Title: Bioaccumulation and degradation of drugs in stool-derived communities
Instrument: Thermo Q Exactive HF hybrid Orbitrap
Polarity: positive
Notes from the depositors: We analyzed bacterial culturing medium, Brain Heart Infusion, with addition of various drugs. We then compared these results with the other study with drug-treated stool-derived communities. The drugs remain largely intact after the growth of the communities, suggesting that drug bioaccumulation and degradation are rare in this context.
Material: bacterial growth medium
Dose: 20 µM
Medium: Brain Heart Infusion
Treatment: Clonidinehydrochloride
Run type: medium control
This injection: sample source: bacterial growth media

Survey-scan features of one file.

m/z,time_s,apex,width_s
404.251,176,9.8e5,3
195.123,176,8.4e5,2
152.057,176,8.3e5,2
446.736,176,8.1e5,2
334.180,176,7.9e5,2
436.241,176,7.8e5,3
432.244,176,7.4e5,8
400.719,176,7.0e5,2
481.160,176,5.7e5,2
342.177,176,4.7e5,2
427.231,176,4.6e5,2
272.172,177,4.4e6,4
446.261,177,3.3e6,2
234.108,177,3.1e6,4
157.074,177,3.1e6,2
118.065,177,1.7e6,20
260.172,177,1.4e6,2
261.119,177,1.2e6,2
193.082,177,1.2e6,2
95.061,177,1.1e6,2
251.192,177,1.0e6,3
221.077,177,9.8e5,2
83.061,177,9.7e5,2
170.093,177,7.7e5,2
93.045,177,7.2e5,2
440.238,177,5.9e5,2
82.053,177,5.1e5,2
395.204,177,4.6e5,2
336.140,177,2.0e6,2
257.197,177,1.8e6,2
675.283,177,1.6e6,2
400.231,177,1.6e6,2
675.330,177,1.4e6,2
695.673,177,1.3e6,3
414.246,177,1.2e6,2
416.262,177,1.1e6,2
582.802,177,1.0e6,2
252.134,177,1.0e6,2
408.234,177,1.0e6,4
574.807,177,7.2e5,2
734.872,177,7.1e5,2
290.207,177,7.0e5,4
265.239,177,6.0e5,5
421.187,177,4.9e5,2
158.092,177,3.2e6,2
457.277,177,2.6e6,2
175.770,177,1.3e6,2
174.471,177,1.2e6,2
315.203,177,9.6e5,3
258.187,177,9.4e5,3
181.157,177,9.1e5,2
112.087,177,8.9e5,3
388.231,177,6.5e5,6
275.179,177,6.3e5,4
272.190,177,6.3e5,2
232.165,177,3.5e5,2
174.135,178,1.2e6,2
322.708,178,1.2e6,3
147.614,178,9.4e5,2
146.614,178,9.1e5,2
85.076,178,5.7e5,2
113.071,178,5.7e5,5
438.736,178,5.5e5,3
345.213,178,4.2e5,3
138.137,178,3.1e6,2
372.224,178,2.6e6,3
317.193,178,2.6e6,2
263.087,178,2.5e6,2
577.247,178,2.4e6,2
360.224,178,1.5e6,4
70.066,178,1.4e6,4
92.131,178,1.3e6,2
101.108,178,1.3e6,2
112.076,178,1.3e6,2
371.663,178,9.2e5,2
191.066,178,9.1e5,2
582.301,178,8.8e5,4
475.288,178,7.2e5,4
431.261,178,6.8e5,4
609.299,178,5.5e5,4
572.341,178,4.9e5,2
335.156,178,3.9e5,3
86.097,178,4.6e6,4
430.241,178,3.5e6,2
257.234,178,3.5e6,2
490.215,178,3.5e6,2
396.237,178,2.7e6,2
293.218,178,2.4e6,2
313.187,178,1.6e6,2
669.352,178,1.2e6,2
301.187,178,8.9e5,2
102.092,178,8.5e5,3
611.304,178,8.2e5,2
445.277,178,4.9e5,5
98.060,178,3.8e5,5
289.187,179,2.6e6,2
494.309,179,2.3e6,3
247.658,179,2.3e6,4
411.217,179,8.2e5,2
390.235,179,7.8e5,2
477.751,179,7.4e5,2
146.129,179,6.3e5,2
207.627,179,5.9e5,4
61.538,179,4.6e5,2
391.201,179,1.8e6,2
285.119,179,1.4e6,3
347.204,179,1.2e6,3
533.275,179,1.1e6,2
231.623,179,7.9e5,3
402.234,179,5.5e5,3
467.247,179,5.0e5,2
298.182,179,5.0e5,2
213.135,179,4.9e5,2
329.193,179,4.2e5,4
321.140,180,3.4e6,2
319.198,180,2.7e6,2
213.098,180,2.6e6,4
391.146,180,2.4e6,3
257.124,180,2.3e6,4
262.103,180,1.8e6,2
522.764,180,1.5e6,2
314.146,180,1.1e6,2
657.328,180,1.0e6,3
447.257,180,9.0e5,4
260.053,180,8.9e5,2
558.325,180,8.7e5,3
493.178,180,8.4e5,3
695.342,180,7.1e5,1
249.072,180,6.3e5,2
64.033,180,5.9e5,2
425.262,180,5.6e5,1
461.272,180,5.3e5,3
219.147,180,5.2e5,2
318.177,180,4.9e5,2
99.092,180,4.4e5,2
437.247,180,3.6e5,2
80.050,180,3.5e5,9
231.170,180,3.4e5,7
347.193,180,3.5e6,2
375.199,180,1.7e6,2
219.134,180,1.4e6,3
416.225,180,1.2e6,3
473.272,180,1.2e6,3
222.656,180,1.2e6,5
416.298,180,1.1e6,4
578.797,180,1.0e6,2
534.252,180,8.7e5,2
257.179,180,7.7e5,4
406.158,180,6.5e5,3
267.157,180,6.0e5,2
377.215,180,5.1e5,2
287.148,180,4.8e5,2
384.206,180,4.7e5,2
358.172,180,4.6e5,2
331.198,180,4.4e5,2
439.590,180,4.3e5,3
549.246,180,3.9e5,2
633.345,180,3.8e5,3
208.653,180,2.7e6,4
266.179,180,2.7e6,2
318.130,180,1.9e6,2
319.161,180,1.8e6,2
294.148,180,1.6e6,2
388.292,180,1.5e6,5
489.266,180,1.2e6,2
523.753,180,1.0e6,3
662.318,180,9.7e5,2
221.077,180,9.1e5,2
322.154,180,7.0e5,2
376.146,180,6.6e5,3
226.082,180,6.4e5,4
588.292,180,6.0e5,2
429.246,180,5.7e5,3
233.125,180,5.3e5,5
225.645,180,5.3e5,3
418.230,180,5.3e5,2
342.141,180,4.5e5,2
291.174,180,4.4e5,2
459.329,180,4.1e5,2
258.174,180,3.7e5,3
270.120,181,2.9e6,3
338.513,181,1.9e6,3
251.167,181,1.8e6,3
333.188,181,1.7e6,3
194.650,181,1.3e6,4
163.108,181,9.8e5,2
374.215,181,7.7e5,3
244.172,181,7.6e5,3
230.168,181,7.4e5,3
409.735,181,7.4e5,2
349.208,181,6.0e5,3
256.645,181,5.2e5,3
287.244,181,4.8e5,3
294.689,181,4.5e5,3
445.313,181,4.1e5,4
436.728,181,3.8e5,2
340.198,181,3.6e5,4
211.642,181,3.6e5,2
356.193,181,3.4e5,4
269.161,181,3.2e5,5
